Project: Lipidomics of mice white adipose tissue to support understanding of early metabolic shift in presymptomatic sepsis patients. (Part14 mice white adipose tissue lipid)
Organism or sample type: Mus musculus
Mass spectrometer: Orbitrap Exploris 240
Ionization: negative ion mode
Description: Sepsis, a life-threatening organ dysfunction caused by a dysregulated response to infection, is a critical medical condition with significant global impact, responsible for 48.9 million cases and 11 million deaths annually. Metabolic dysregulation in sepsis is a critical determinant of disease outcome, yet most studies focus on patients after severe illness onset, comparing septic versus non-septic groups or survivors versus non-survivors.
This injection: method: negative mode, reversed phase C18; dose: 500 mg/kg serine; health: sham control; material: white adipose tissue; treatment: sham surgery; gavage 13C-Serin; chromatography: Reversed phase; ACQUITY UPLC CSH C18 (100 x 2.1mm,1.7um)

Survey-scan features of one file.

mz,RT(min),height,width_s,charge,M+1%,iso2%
761.074,3.52,2.6e5,4,-,-,-
804.013,3.52,2.4e5,4,1,73,-
795.963,3.53,2.1e6,4,1,69,110
770.017,3.53,1.4e6,3,1,67,51
799.959,3.53,9.9e5,4,1,50,26
734.096,3.53,6.9e5,4,1,63,50
805.991,3.53,4.9e5,3,1,58,71
731.062,3.53,4.5e5,5,1,69,63
759.071,3.53,3.3e5,3,-,-,-
1345.203,3.53,2.7e5,3,1,88,66
1396.117,3.53,2.5e5,3,1,131,-
757.990,3.53,2.2e5,3,-,-,-
891.079,3.54,2.6e5,5,1,86,76
910.003,3.55,4.2e5,5,1,87,97
920.032,3.55,3.0e5,5,1,89,66
695.130,3.56,3.7e5,4,1,40,39
706.025,3.56,3.5e5,3,1,54,33
704.027,3.56,2.4e5,4,1,68,-
693.969,3.57,9.4e5,4,1,34,19
710.031,3.57,7.9e5,4,1,56,45
714.055,3.57,6.8e5,4,1,53,69
489.111,3.57,5.7e5,3,1,42,22
681.942,3.57,5.3e5,4,1,47,60
679.945,3.57,4.1e5,4,1,54,-
653.082,3.57,4.0e5,3,-,-,-
703.992,3.57,3.3e5,3,1,38,-
821.115,3.57,2.8e5,6,1,68,71
724.083,3.57,2.8e5,3,1,72,50
749.983,3.57,2.5e5,3,1,50,65
744.050,3.58,9.7e5,7,-,-,-
727.123,3.58,3.5e5,5,-,-,-
256.955,3.58,3.2e5,13,-,-,-
773.107,3.58,3.1e5,3,1,65,40
935.107,3.58,2.9e5,6,1,70,63
782.002,3.58,2.8e5,5,1,55,101
792.031,3.58,2.2e5,4,1,63,96
654.085,3.61,2.5e5,6,1,67,67
621.111,3.62,2.2e6,4,1,48,32
640.036,3.62,1.8e6,4,1,48,66
630.007,3.62,1.6e6,6,1,47,95
650.064,3.62,5.7e5,3,1,47,34
634.002,3.62,5.2e5,3,1,37,18
210.950,3.62,3.7e5,13,-,-,-
621.975,3.62,3.5e5,3,1,42,48
619.978,3.62,3.1e5,3,1,45,-
593.117,3.62,2.8e5,7,1,44,30
219.845,3.65,5.8e5,12,-,-,-
804.013,3.65,5.2e5,5,1,65,77
793.985,3.65,2.6e5,5,1,62,109
221.025,3.65,2.3e5,13,-,-,-
814.042,3.65,2.2e5,5,1,63,59
221.842,3.66,3.6e5,12,-,-,-
215.868,3.66,3.1e5,12,-,-,-
207.837,3.67,4.3e5,11,-,-,-
205.840,3.67,4.3e5,11,-,-,-
869.049,3.71,4.4e5,3,-,-,-
521.081,3.72,2.2e6,5,1,43,31
746.167,3.73,1.1e6,7,1,63,-
579.070,3.73,7.3e5,5,-,-,-
847.011,3.73,6.4e5,13,-,-,-
611.132,3.73,5.8e5,6,-,-,-
505.052,3.73,4.3e5,5,-,-,-
299.043,3.74,2.3e6,4,-,-,-
731.066,3.74,1.9e6,4,1,65,44
754.177,3.74,1.8e6,5,-,-,-
709.170,3.74,1.4e6,5,1,70,61
203.074,3.74,1.1e6,4,-,-,-
763.156,3.74,9.4e5,4,1,45,78
508.121,3.74,9.4e5,3,-,-,-
373.045,3.74,8.0e5,5,-,-,-
391.091,3.74,7.4e5,5,-,-,-
822.114,3.74,7.0e5,3,-,-,-
227.495,3.74,5.7e5,5,-,-,-
821.113,3.74,5.5e5,5,-,-,-
773.185,3.74,4.3e5,4,-,-,-
871.046,3.74,3.7e5,6,-,-,-
773.143,3.74,3.7e5,8,-,-,-
613.131,3.74,3.7e5,5,-,-,-
507.121,3.75,1.6e6,4,-,-,-
317.072,3.75,9.3e5,3,-,-,-
783.096,3.75,9.0e5,6,1,57,67
433.102,3.75,7.7e5,4,-,-,-
431.104,3.75,7.0e5,4,-,-,-
841.173,3.75,6.2e5,5,-,-,-
201.071,3.75,6.0e5,5,-,-,-
656.159,3.75,5.9e5,10,-,-,-
227.491,3.75,5.6e5,4,-,-,-
845.014,3.75,5.4e5,14,-,-,-
815.032,3.75,5.0e5,15,-,-,-
243.053,3.75,4.6e5,4,-,-,-
570.846,3.75,4.0e5,6,-,-,-
432.104,3.75,3.5e5,5,-,-,-
320.886,3.75,3.5e5,6,-,-,-
830.094,3.76,1.8e6,10,-,-,-
813.032,3.76,1.6e6,16,-,-,-
848.010,3.76,8.6e5,13,-,-,-
748.166,3.76,7.2e5,7,-,-,-
849.122,3.76,6.3e5,3,-,-,-
812.100,3.76,5.9e5,5,-,-,-
315.057,3.76,5.5e5,4,-,-,-
1419.267,3.76,4.5e5,6,-,-,-
897.082,3.76,4.3e5,6,-,-,-
773.068,3.76,3.7e5,7,-,-,-
745.117,3.77,1.1e6,4,1,63,73
831.044,3.77,6.1e5,13,1,72,71
445.084,3.78,1.4e6,6,1,41,-
655.159,3.78,7.2e5,10,-,-,-
804.138,3.78,6.3e5,10,-,-,-
566.110,3.78,4.3e5,3,-,-,-
806.043,3.78,4.2e5,10,-,-,-
896.082,3.78,3.4e5,5,-,-,-
868.049,3.79,7.3e5,12,-,-,-
565.109,3.79,7.1e5,3,-,-,-
493.069,3.79,2.3e5,3,-,-,-
612.132,3.79,2.2e5,2,-,-,-
645.130,3.80,1.0e6,3,-,-,-
647.129,3.80,7.9e5,3,1,60,-
646.130,3.80,7.3e5,4,-,-,-
870.048,3.80,6.0e5,11,-,-,-
1346.244,3.80,3.3e5,5,-,-,-
754.076,3.81,1.1e6,5,1,48,38
715.126,3.81,9.6e5,5,1,62,44
1347.244,3.81,5.0e5,3,1,88,81
727.123,3.81,4.7e5,8,1,49,-
816.073,3.81,3.1e5,10,-,-,-
817.074,3.81,2.8e5,10,-,-,-
744.047,3.82,1.5e6,6,1,49,66
846.011,3.82,1.1e6,15,-,-,-
814.031,3.82,8.4e5,16,-,-,-
734.018,3.82,6.9e5,7,1,50,99
738.014,3.82,3.1e5,5,-,-,-
844.148,3.82,2.2e5,4,-,-,-
844.014,3.83,6.3e5,14,-,-,-
824.060,3.85,3.2e5,10,-,-,-
721.127,3.88,1.3e6,3,1,67,92
505.051,3.88,5.7e5,5,1,51,27
685.151,3.88,3.5e5,5,1,65,53
772.043,3.88,2.9e5,3,1,58,-
782.073,3.88,2.3e5,3,1,75,-
797.046,3.88,2.1e5,3,1,68,72
748.146,3.89,8.9e5,5,1,54,45
641.107,3.89,4.0e5,5,1,52,44
793.984,3.89,3.8e5,5,1,71,-
667.141,3.89,3.6e5,5,1,63,36
821.116,3.89,3.3e5,5,1,75,67
935.107,3.90,2.8e5,5,1,72,63
804.013,3.91,5.7e5,5,1,69,69
795.983,3.91,4.2e5,5,1,56,57
221.025,3.91,2.6e5,34,-,-,-
210.950,3.93,3.5e5,12,-,-,-
705.097,3.93,3.0e5,9,-,-,-
707.095,3.93,2.9e5,9,1,49,25
706.098,3.93,2.2e5,9,-,-,-
831.094,3.94,1.3e6,5,1,57,45
783.113,3.94,8.4e5,5,1,63,46
841.987,3.96,9.3e5,4,1,61,34
839.990,3.96,7.9e5,4,1,80,-
850.017,3.96,7.0e5,4,1,66,77
831.960,3.96,3.7e5,4,1,67,49
829.962,3.96,2.7e5,3,1,53,-
590.210,3.98,2.3e5,4,-,-,-
580.181,3.99,7.4e5,4,1,35,55
570.153,3.99,6.3e5,4,1,42,90
669.119,4.00,3.4e5,4,-,-,-
447.064,4.01,5.9e5,4,1,36,24
235.926,4.01,4.6e5,37,-,-,-
249.978,4.01,3.5e5,38,-,-,-
875.142,4.01,2.7e5,5,-,-,-
1056.331,4.01,2.6e5,5,1,73,105
579.070,4.01,2.6e5,5,-,-,-
877.140,4.01,2.5e5,4,-,-,-
876.143,4.01,2.4e5,5,-,-,-
860.064,4.01,2.2e5,3,1,60,61
444.106,4.02,1.6e6,5,1,26,89
743.139,4.02,1.0e6,3,-,-,-
454.134,4.02,5.6e5,3,1,18,45
448.099,4.02,4.9e5,5,1,20,-
373.045,4.02,4.7e5,5,1,40,20
797.125,4.02,4.5e5,4,1,61,-
221.889,4.02,3.4e5,5,-,-,-
378.918,4.02,2.5e5,51,-,-,-
667.141,4.03,2.2e6,5,1,60,35
685.151,4.03,2.1e6,7,1,61,51
821.116,4.03,1.3e6,4,-,-,-
822.116,4.03,1.2e6,3,1,71,36
849.110,4.03,8.9e5,4,-,-,-
744.137,4.03,8.7e5,4,1,65,36
850.111,4.03,8.0e5,4,1,59,34
412.192,4.03,3.6e5,5,1,28,-
383.189,4.03,3.3e5,3,-,-,-
219.892,4.03,2.9e5,6,-,-,-
713.146,4.03,2.9e5,7,1,53,-
663.088,4.03,2.3e5,5,1,53,39
748.146,4.04,2.2e6,6,1,73,52
523.060,4.04,4.0e5,4,1,40,-
711.147,4.04,3.3e5,7,-,-,-
712.149,4.04,2.5e5,6,-,-,-
920.033,4.04,2.4e5,5,1,81,48
645.101,4.04,2.3e5,3,-,-,-
755.114,4.07,1.6e6,5,1,64,52
725.122,4.07,1.4e6,8,1,58,-
731.154,4.09,1.5e6,5,1,70,53
924.075,4.09,6.6e5,4,1,62,47
923.077,4.09,6.2e5,4,-,-,-
903.152,4.09,4.2e5,4,1,65,65
947.181,4.09,3.6e5,5,1,77,67
933.105,4.09,3.0e5,3,-,-,-
934.105,4.09,2.9e5,5,-,-,-
932.106,4.09,2.7e5,4,-,-,-
922.077,4.10,6.3e5,5,-,-,-
645.130,4.10,5.2e5,10,1,53,83
803.141,4.10,4.8e5,7,-,-,-
548.171,4.10,4.4e5,3,1,20,34
470.121,4.10,4.3e5,4,1,25,80
546.173,4.10,3.8e5,3,-,-,-
935.108,4.10,3.7e5,7,1,56,44
510.197,4.10,3.5e5,4,1,39,66
535.098,4.10,2.6e5,4,1,44,-
960.051,4.10,2.1e5,4,-,-,-
521.082,4.11,1.5e6,5,1,50,40
719.149,4.11,1.0e6,5,1,61,-
461.116,4.11,9.8e5,5,1,35,17
445.085,4.11,9.1e5,7,1,32,18
593.122,4.11,9.1e5,5,1,48,-
371.066,4.11,7.7e5,4,1,28,19
669.119,4.11,6.8e5,5,1,56,48
1082.347,4.11,3.5e5,3,1,69,75
868.049,4.11,2.8e5,4,1,83,103
746.167,4.11,2.2e5,3,1,67,-
298.046,4.12,7.6e5,4,-,-,-
224.027,4.12,6.8e5,4,1,10,-
225.025,4.12,5.8e5,4,-,-,-
299.043,4.12,4.9e5,5,-,-,-
816.075,4.12,3.6e5,7,1,82,-
299.027,4.12,3.1e5,3,-,-,-
611.133,4.12,2.1e5,5,-,-,-
812.032,4.13,1.6e6,5,1,45,-
859.111,4.13,5.9e5,4,1,62,40
723.146,4.13,4.6e5,7,1,42,-
655.068,4.14,9.5e5,4,1,66,47
844.036,4.14,5.9e5,5,1,78,50
731.178,4.14,3.9e5,7,1,52,-
781.093,4.14,3.8e5,5,1,70,82
1350.247,4.14,2.7e5,5,1,109,-
1360.278,4.14,2.7e5,4,1,106,-
519.103,4.15,1.7e6,6,1,47,27
667.194,4.15,6.3e5,4,1,56,39
834.005,4.15,6.0e5,5,1,77,101
772.134,4.15,4.3e5,5,1,63,76
1352.248,4.15,4.3e5,5,1,72,62
815.082,4.15,3.2e5,5,-,-,-
753.208,4.15,2.7e5,4,1,45,32
782.161,4.15,2.5e5,5,-,-,-
783.162,4.15,2.5e5,5,1,64,-
752.047,4.16,2.0e6,5,1,39,16
768.109,4.16,1.9e6,5,1,56,42
1290.263,4.16,7.8e5,4,1,103,-
762.072,4.16,6.9e5,5,1,38,-
711.161,4.16,5.0e5,5,1,65,66
756.080,4.16,4.3e5,5,1,58,-
1300.294,4.16,4.2e5,4,1,115,-
755.079,4.16,3.4e5,7,-,-,-
800.034,4.16,3.0e5,5,1,43,46
1272.340,4.16,2.9e5,3,1,80,62
798.034,4.16,2.6e5,6,1,56,-
771.058,4.16,2.6e5,7,1,37,60
740.021,4.17,2.0e6,5,1,52,54
738.022,4.17,1.7e6,5,1,49,-
803.104,4.19,1.5e6,4,-,-,-
804.106,4.19,1.3e6,4,-,-,-
744.048,4.19,1.1e6,12,1,66,82
805.105,4.19,1.0e6,4,1,48,-
975.973,4.19,2.5e5,3,1,52,50
728.120,4.19,2.2e5,8,-,-,-
734.019,4.20,9.3e5,7,1,61,101
714.147,4.20,2.5e5,3,-,-,-
804.015,4.23,2.6e5,9,1,65,-
579.070,4.24,3.4e5,5,1,49,34
894.063,4.24,3.1e5,5,1,84,89
795.982,4.24,2.1e5,11,1,54,-
828.094,4.25,1.1e6,5,1,69,50
719.149,4.25,4.6e5,5,1,62,88
669.120,4.25,4.2e5,6,1,59,56
846.008,4.25,4.0e5,3,1,63,67
371.066,4.25,3.8e5,5,1,22,14
886.032,4.25,2.5e5,4,1,53,39
297.047,4.26,9.6e5,5,-,-,-
595.101,4.26,3.9e5,6,1,52,-
221.842,4.28,3.5e5,12,-,-,-
215.868,4.28,2.7e5,11,-,-,-
834.005,4.29,1.5e6,5,1,75,86
747.116,4.29,3.7e5,3,-,-,-
859.113,4.29,3.7e5,4,1,55,41
815.081,4.30,7.6e5,4,1,78,62
844.036,4.30,6.7e5,4,1,75,54
781.093,4.30,2.8e5,3,1,68,75
871.979,4.30,2.4e5,3,1,64,56
655.067,4.32,3.5e5,5,1,57,46
785.090,4.32,2.1e5,11,-,-,-
930.057,4.35,5.6e5,8,1,62,55
973.972,4.35,3.1e5,4,1,65,-
879.039,4.35,2.3e5,10,1,75,-
903.980,4.36,1.8e6,7,1,63,-
934.066,4.36,9.4e5,6,1,70,69
849.110,4.36,8.8e5,5,1,71,52
731.066,4.36,8.0e5,5,1,69,51
938.091,4.36,7.3e5,6,1,78,81
461.116,4.36,7.3e5,9,1,47,-
779.115,4.36,3.9e5,8,-,-,-
975.966,4.36,3.7e5,3,1,62,42
905.978,4.37,2.3e6,7,1,66,61
912.013,4.37,3.9e5,7,1,75,-
974.025,4.37,3.0e5,5,1,71,73
965.991,4.37,2.1e5,7,1,80,-
871.008,4.38,4.6e5,7,1,74,-
781.115,4.38,4.4e5,6,1,56,-
869.009,4.38,3.7e5,5,1,71,-
780.117,4.38,3.5e5,7,-,-,-
880.121,4.38,2.1e5,6,-,-,-
929.058,4.39,3.6e5,6,-,-,-
787.146,4.39,3.4e5,7,1,71,-
948.119,4.39,3.4e5,7,1,72,-
896.040,4.39,2.1e5,9,1,74,78
824.146,4.40,1.0e6,9,1,61,63
203.087,4.40,7.0e5,10,-,-,-
761.149,4.40,4.2e5,8,1,70,-
507.121,4.40,3.9e5,7,1,49,-
1488.283,4.40,2.7e5,3,1,131,-
858.071,4.40,2.5e5,7,-,-,-
822.116,4.40,2.2e5,6,-,-,-
879.193,4.40,2.2e5,5,-,-,-
797.126,4.41,2.2e6,9,1,61,80
789.144,4.41,2.2e6,8,1,79,63
801.129,4.41,9.4e5,6,1,39,-
653.088,4.41,7.7e5,5,1,59,38
1338.267,4.41,4.6e5,4,1,97,99
830.094,4.41,4.4e5,11,-,-,-
581.050,4.41,3.0e5,5,-,-,-
815.140,4.41,3.0e5,4,-,-,-
879.129,4.41,2.7e5,9,-,-,-
857.130,4.41,2.3e5,4,1,77,-
859.070,4.41,2.2e5,6,-,-,-
582.049,4.41,2.2e5,7,-,-,-
202.079,4.42,2.3e6,9,1,14,-
875.142,4.42,2.2e6,10,1,70,53
717.104,4.42,1.2e6,7,1,66,51
886.013,4.42,1.2e6,11,1,65,97
371.066,4.42,8.4e5,6,1,27,16
719.148,4.42,4.4e5,8,1,68,68
813.033,4.42,3.3e5,11,-,-,-
1337.266,4.42,2.9e5,3,-,-,-
1248.217,4.42,2.6e5,3,1,107,-
821.118,4.42,2.5e5,7,-,-,-
203.074,4.42,2.4e5,10,-,-,-
297.047,4.43,1.1e6,6,1,26,16
299.026,4.43,5.0e5,5,-,-,-
723.051,4.43,4.4e5,6,1,55,-
567.088,4.43,4.3e5,5,1,49,21
373.045,4.43,3.4e5,5,-,-,-
763.147,4.43,3.1e5,5,1,37,-
873.045,4.43,2.1e5,7,1,78,-
1097.200,4.45,2.3e6,4,-,-,-
639.127,4.45,2.2e6,5,1,57,39
593.122,4.45,1.8e6,5,1,60,34
1025.161,4.45,9.6e5,4,1,84,100
824.004,4.45,9.3e5,6,1,68,83
683.135,4.45,8.5e5,5,1,53,33
521.082,4.45,6.9e5,5,1,48,33
1115.212,4.45,6.1e5,4,1,99,104
722.050,4.45,5.9e5,6,-,-,-
834.034,4.45,5.6e5,5,1,55,37
769.148,4.45,4.3e5,6,1,79,41
739.051,4.45,3.8e5,4,1,65,-
715.126,4.45,2.4e5,7,1,55,-
748.023,4.45,2.3e5,5,-,-,-
727.101,4.46,1.9e6,6,1,66,48
813.974,4.46,5.3e5,5,1,54,103
1333.174,4.46,5.3e5,5,1,85,56
1332.174,4.46,3.8e5,4,-,-,-
779.048,4.46,3.2e5,7,-,-,-
817.970,4.46,3.0e5,5,-,-,-
565.090,4.46,3.0e5,5,1,48,-
729.024,4.46,3.0e5,5,-,-,-
1323.146,4.46,2.8e5,4,1,105,85
720.992,4.46,2.8e5,5,1,54,-
730.025,4.46,2.8e5,5,-,-,-
731.023,4.46,2.6e5,5,-,-,-
953.121,4.47,1.9e6,5,1,87,75
788.075,4.47,1.5e6,6,1,54,81
780.046,4.47,6.5e5,5,1,62,55
798.100,4.47,5.6e5,4,-,-,-
761.997,4.47,4.5e5,6,1,64,-
772.025,4.47,4.0e5,5,1,61,-
718.994,4.47,3.0e5,6,-,-,-
786.999,4.47,2.6e5,6,1,59,86
753.963,4.48,2.2e6,6,1,57,-
695.129,4.48,8.5e5,5,1,47,29
704.025,4.48,6.2e5,5,1,40,88
714.054,4.49,5.8e5,5,1,60,70
708.021,4.49,2.3e5,5,1,30,-
